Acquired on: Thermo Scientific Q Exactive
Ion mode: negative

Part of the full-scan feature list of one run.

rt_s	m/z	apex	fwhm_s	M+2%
194	294.179	3.4e4	26	-
195	199.170	2.7e5	87	-
195	430.390	8.9e4	39	-
195	339.200	7.5e4	48	-
195	196.011	5.5e4	34	-
195	92.928	4.4e4	12	-
195	258.921	3.3e4	24	-
195	302.928	3.1e4	39	-
195	242.078	3.1e4	15	-
195	112.052	2.9e4	28	-
196	82.030	1.6e5	71	-
196	156.001	1.4e5	70	-
196	180.033	6.1e4	32	-
196	80.917	5.2e4	105	-
196	141.070	1.1e5	4	-
196	183.963	4.3e4	33	-
197	256.236	2.9e5	113	-
197	126.056	1.8e5	178	-
197	188.046	5.1e4	14	-
197	206.942	4.8e4	137	-
197	519.347	3.3e4	38	-
197	114.936	1.9e5	50	-
198	140.963	1.2e5	11	-
199	157.123	3.5e5	91	-
199	131.084	1.9e5	35	-
199	284.267	1.8e5	105	-
199	151.040	1.7e5	194	-
199	281.248	1.2e5	99	-
199	164.984	5.7e4	97	-
199	213.094	5.7e4	31	-
199	119.947	4.6e4	24	-
200	110.976	3.0e4	31	-
200	115.077	2.3e5	93	-
200	295.264	3.7e4	32	-
200	105.046	3.7e4	125	-
200	129.075	3.2e4	29	-
200	113.989	3.0e4	70	-
201	297.153	2.6e5	51	-
201	271.228	4.9e4	80	-
201	402.358	4.4e4	46	-
201	121.072	3.9e4	32	-
201	375.202	3.6e4	36	-
202	205.160	5.3e4	68	-
202	176.983	3.6e4	43	-
202	232.979	2.9e4	32	-
203	158.127	3.9e4	68	-
203	144.111	3.6e4	34	-
203	115.921	3.4e4	50	-
204	131.071	1.6e5	77	-
204	136.017	7.2e4	160	-
204	156.005	6.2e4	68	-
205	259.073	4.0e4	23	-
205	137.072	3.4e4	39	-
205	295.050	3.1e4	21	-
205	141.071	1.4e5	9	-
205	194.906	1.2e5	46	-
206	155.108	4.2e4	61	-
206	322.069	3.2e4	17	-
206	136.991	8.4e4	100	-
206	241.217	5.7e4	85	-
206	83.001	5.1e4	16	-
206	142.925	4.6e4	29	-
207	140.964	1.7e5	16	-
208	181.134	7.0e4	109	-
208	143.108	2.8e5	91	-
208	227.202	9.8e4	85	-
208	362.106	3.7e4	19	-
208	255.196	3.5e4	41	-
208	269.248	3.4e4	77	-
209	166.984	3.3e4	42	-
211	295.040	3.5e4	25	-
212	230.047	9.2e4	27	-
212	294.093	3.2e4	33	-
213	217.072	3.2e4	6	-
214	121.031	9.8e4	2	-
214	130.135	2.6e5	3	-
215	161.936	5.1e4	59	-
215	277.084	4.0e4	29	-
215	159.939	1.2e5	65	-
215	124.052	1.2e5	8	-
215	153.017	3.0e4	18	-
216	123.964	1.2e5	16	-
216	83.049	5.5e4	9	-
216	140.994	3.5e4	26	-
217	164.058	7.4e4	18	-
217	146.046	6.3e4	16	-
218	120.987	3.3e4	9	-
218	143.991	2.9e4	35	-
218	171.139	2.1e5	109	-
218	117.929	5.9e4	53	-
219	129.092	1.2e5	88	-
222	165.034	3.3e5	32	-
223	140.963	1.5e5	5	-
223	123.963	1.4e5	5	-
224	79.957	3.4e5	7	-
224	181.009	3.5e4	40	-
225	130.040	2.1e5	2	-
225	123.964	1.5e5	3	-
225	83.001	5.4e4	2	-
226	164.000	4.3e4	67	-
227	141.070	1.6e5	23	-
227	123.963	2.8e5	2	-
227	124.051	2.7e5	3	-
227	140.963	1.6e5	2	-
228	182.921	4.1e4	5	-
230	337.044	3.3e4	10	-
230	140.963	1.8e5	5	-
231	179.989	4.0e4	9	-
231	241.156	3.0e4	54	-
231	150.023	1.4e5	11	-
231	81.953	8.4e4	11	-
231	122.025	8.4e4	74	-
231	543.014	5.1e4	13	-
231	80.965	3.5e4	14	-
232	106.981	1.2e5	16	-
232	418.000	1.1e5	15	-
232	521.032	7.1e4	9	-
232	499.051	4.8e4	8	-
232	353.007	3.9e4	33	-
232	187.003	3.1e4	17	-
233	125.007	3.2e5	14	-
233	141.071	1.8e5	5	-
233	130.135	1.7e5	5	-
233	163.040	8.6e4	44	-
233	419.957	4.2e4	8	-
233	341.979	4.2e4	8	-
233	164.035	3.1e5	44	-
233	138.020	2.7e5	178	-
233	125.004	1.5e5	11	-
233	310.996	4.8e4	29	-
233	564.997	4.0e4	18	-
234	187.072	4.7e4	10	-
234	120.979	4.3e4	7	-
234	120.018	3.0e4	9	-
234	137.987	4.6e4	13	-
236	262.069	9.1e4	43	-
236	119.050	8.7e4	39	-
236	179.989	4.4e4	19	-
236	210.999	1.6e5	35	-
237	176.093	1.1e5	29	-
237	120.979	4.0e4	13	-
238	183.004	3.4e5	41	-
238	180.030	1.2e5	47	-
238	118.005	3.1e4	72	-
239	121.031	1.3e5	73	-
239	208.025	5.7e4	24	-
239	327.063	6.1e4	31	-
239	180.145	3.8e4	7	-
239	250.145	3.4e4	79	-
240	124.052	3.0e5	3	-
240	141.071	2.0e5	5	-
240	130.135	9.8e4	4	-
241	116.112	5.6e4	4	-
241	83.049	5.2e4	7	-
242	123.963	2.4e5	5	-
242	140.964	2.1e5	3	-
243	140.963	1.8e5	2	-
245	168.013	4.4e4	31	-
245	149.061	4.3e4	165	-
245	120.987	3.2e4	8	-
247	120.035	4.7e4	67	-
251	114.936	1.7e5	16	-
251	141.070	2.4e5	10	-
251	121.072	3.6e4	17	-
253	140.963	2.4e5	10	-
253	116.031	1.2e5	10	-
254	116.112	1.2e5	6	-
257	236.005	3.0e4	17	-
257	182.920	4.9e4	17	-
258	210.015	8.1e4	25	-
259	222.015	2.4e5	40	-
259	148.906	1.3e5	16	-
259	253.031	6.6e4	26	-
259	226.012	4.8e4	26	-
260	116.111	1.1e5	5	-
260	224.031	4.4e4	17	-
261	166.014	2.3e5	45	-
261	226.018	5.7e4	23	-
261	103.024	4.6e4	55	-
261	114.936	1.5e5	2	-
261	130.040	3.3e4	7	-
261	128.045	3.0e4	78	-
262	141.071	2.6e5	16	-
262	193.025	4.8e4	20	-
262	121.072	4.1e4	45	-
263	177.092	4.3e4	23	-
263	120.018	3.6e4	31	-
263	275.150	7.9e4	12	-
263	161.885	6.2e4	10	-
263	85.004	4.8e4	17	-
263	287.150	4.0e4	23	-
263	225.113	3.7e4	17	-
263	387.202	3.6e4	9	-
263	389.218	3.4e4	10	-
264	259.118	3.0e5	30	-
264	109.041	1.2e5	161	-
264	121.031	1.2e5	17	-
264	459.326	1.1e5	14	-
264	117.069	1.1e5	12	-
264	289.129	8.5e4	23	-
264	213.015	8.0e4	20	-
264	347.171	6.4e4	12	-
264	261.134	5.6e4	11	-
264	303.145	5.4e4	23	-
264	426.198	5.2e4	15	-
264	391.197	4.9e4	12	-
264	349.187	4.7e4	20	-
264	151.051	4.6e4	26	-
264	119.947	4.2e4	33	-
264	352.213	3.8e4	9	-
264	200.093	3.6e4	7	-
264	329.160	3.6e4	13	-
264	438.198	3.6e4	13	-
264	139.051	3.5e4	18	-
264	224.165	3.5e4	11	-
264	437.239	3.3e4	14	-
264	204.970	3.3e4	19	-
264	346.260	3.3e4	10	-
264	449.239	3.3e4	11	-
264	280.957	3.2e4	19	-
264	163.015	3.1e4	48	-
264	198.075	3.1e5	29	-
264	135.971	1.8e5	39	-
264	217.108	1.3e5	12	-
264	102.020	1.0e5	12	-
264	305.160	1.0e5	9	-
264	219.087	7.6e4	15	-
264	146.025	6.9e4	88	-
264	191.092	6.1e4	32	-
264	315.145	5.2e4	14	-
264	321.155	5.1e4	11	-
264	150.921	5.0e4	8	-
264	379.197	4.9e4	12	-
264	419.228	4.5e4	11	-
264	168.030	4.2e4	17	-
264	405.213	3.8e4	11	-
264	319.140	3.6e4	9	-
264	368.156	3.5e4	15	-
264	118.969	3.5e4	14	-
264	345.155	3.4e4	10	-
264	403.233	3.2e4	13	-
264	91.030	3.1e4	71	-
264	254.106	3.1e4	9	-
264	80.965	3.0e4	8	-
264	154.051	2.9e4	23	-
264	417.213	2.9e4	8	-
265	277.129	1.8e5	45	-
265	127.040	1.6e5	90	-
265	265.075	1.5e5	11	-
265	165.038	1.4e5	66	-
265	124.991	1.3e5	20	-
265	215.051	1.1e5	10	-
265	301.165	7.1e4	13	-
265	335.171	6.9e4	19	-
265	187.003	6.3e4	10	-
265	331.176	6.1e4	13	-
265	151.076	3.8e4	14	-
265	165.067	3.7e4	21	-
265	235.118	3.7e4	32	-
265	433.244	3.6e4	10	-
265	219.124	3.5e4	17	-
265	161.884	3.3e4	14	-
265	152.919	3.2e4	6	-
265	281.098	3.2e4	9	-
265	477.270	3.1e4	6	-
265	170.082	3.1e4	60	-
265	380.156	3.1e4	11	-
266	138.988	3.1e5	56	-
266	97.066	2.2e5	15	-
266	126.012	1.8e5	11	-
266	231.087	1.6e5	40	-
266	233.103	1.3e5	79	-
266	317.160	1.1e5	13	-
266	203.092	1.0e5	38	-
266	165.030	1.0e5	12	-
266	95.025	1.0e5	38	-
266	273.134	1.0e5	18	-
266	243.124	9.9e4	57	-
266	137.991	9.8e4	11	-
266	184.098	7.9e4	14	-
266	163.024	6.1e4	11	-
266	108.046	6.1e4	27	-
266	375.202	5.8e4	11	-
266	331.140	4.1e4	9	-
266	212.031	4.0e4	11	-
266	185.093	3.9e4	9	-
266	110.976	3.6e4	6	-
266	259.155	3.6e4	8	-
266	315.181	3.6e4	17	-
266	156.067	3.5e4	94	-
266	191.108	3.4e4	38	-
266	333.192	3.4e4	8	-
266	187.107	3.3e4	117	-
266	199.009	3.0e4	33	-
266	208.985	3.3e5	50	-
266	113.061	2.8e5	12	-
266	215.092	2.1e5	83	-
266	190.036	1.4e5	10	-
266	159.887	1.4e5	13	-
266	125.004	1.1e5	12	-
266	182.921	1.0e5	20	-
266	363.202	9.0e4	9	-
266	111.045	8.3e4	23	-
266	198.954	7.3e4	17	-
266	83.001	6.9e4	10	-
266	147.066	6.7e4	34	-
266	361.187	6.0e4	11	-
266	122.061	5.9e4	11	-
266	139.076	5.8e4	14	-
266	167.071	5.6e4	34	-
266	212.059	5.5e4	11	-
266	201.049	4.5e4	10	-
266	319.176	4.4e4	9	-
266	373.187	4.3e4	11	-
266	176.984	4.0e4	28	-
266	225.052	3.8e4	39	-
266	153.056	3.8e4	26	-
266	230.103	3.7e4	11	-
266	223.028	3.6e4	95	-
266	359.171	3.2e4	11	-
267	124.984	1.7e5	15	-
267	123.056	1.2e5	123	-
267	169.087	1.2e5	184	-
267	191.020	1.1e5	25	-
267	291.145	9.8e4	21	-
267	241.108	9.6e4	9	-
267	333.155	9.3e4	11	-
267	95.050	5.8e4	13	-
267	155.083	5.8e4	27	-
267	236.096	5.5e4	12	-
267	133.992	5.2e4	12	-
267	153.092	4.6e4	14	-
267	357.192	4.4e4	9	-
267	345.192	4.3e4	10	-
267	87.020	4.2e4	12	-
267	321.192	4.1e4	7	-
267	221.155	4.0e4	8	-
267	213.113	3.5e4	40	-
267	141.030	3.5e4	17	-
267	359.207	3.2e4	6	-
267	289.165	3.2e4	12	-
267	163.988	3.2e4	12	-
267	263.068	3.2e4	9	-
267	424.182	3.1e4	19	-
267	303.181	3.0e4	11	-
267	124.052	2.4e5	8	-
267	177.077	1.8e5	29	-
267	161.082	1.3e5	29	-
267	110.025	5.8e4	97	-
267	110.036	4.4e4	52	-
267	283.155	3.6e4	15	-
267	173.009	3.5e4	22	-
267	269.139	3.3e4	11	-
267	140.987	3.2e4	21	-
268	299.150	6.8e4	9	-
268	164.042	6.1e4	55	-
268	245.139	4.1e4	13	-
268	340.924	3.7e4	13	-
268	519.347	3.1e4	15	-
268	123.963	3.5e5	9	-
268	281.108	8.4e4	12	-
268	137.061	6.4e4	13	-
268	421.244	4.9e4	11	-
268	109.030	3.8e4	26	-
268	146.054	3.4e4	55	-
268	246.003	3.1e4	18	-
268	298.156	3.1e4	14	-
269	146.908	3.3e5	64	-
269	148.906	1.6e5	16	-
269	182.921	9.6e4	4	-
269	139.015	6.3e4	26	-
269	120.987	4.0e4	103	-
269	119.934	3.4e4	24	-
269	183.037	3.0e4	11	-
270	140.964	2.7e5	18	-
270	83.001	6.1e4	18	-
270	222.096	4.8e4	14	-
270	98.949	4.2e4	64	-
270	153.031	4.1e4	41	-
270	196.025	4.0e4	24	-
270	156.060	3.1e4	21	-
271	116.032	2.0e5	10	-
271	105.960	5.6e4	156	-
272	123.964	1.7e5	10	-
272	74.024	6.8e4	15	-
272	142.998	3.5e4	13	-
273	311.975	3.4e4	54	-
273	130.135	3.0e4	7	-
274	83.050	3.5e4	15	-
274	204.970	3.3e4	26	-
274	288.013	5.5e4	53	-
275	140.964	2.7e5	4	-
275	114.936	1.6e5	6	-
275	182.921	1.3e5	8	-
276	157.871	9.2e4	63	-
276	514.672	3.1e4	11	-
279	525.664	5.5e4	12	-
279	118.969	3.4e4	7	-
280	302.155	5.3e4	15	-
282	141.070	2.3e5	3	-
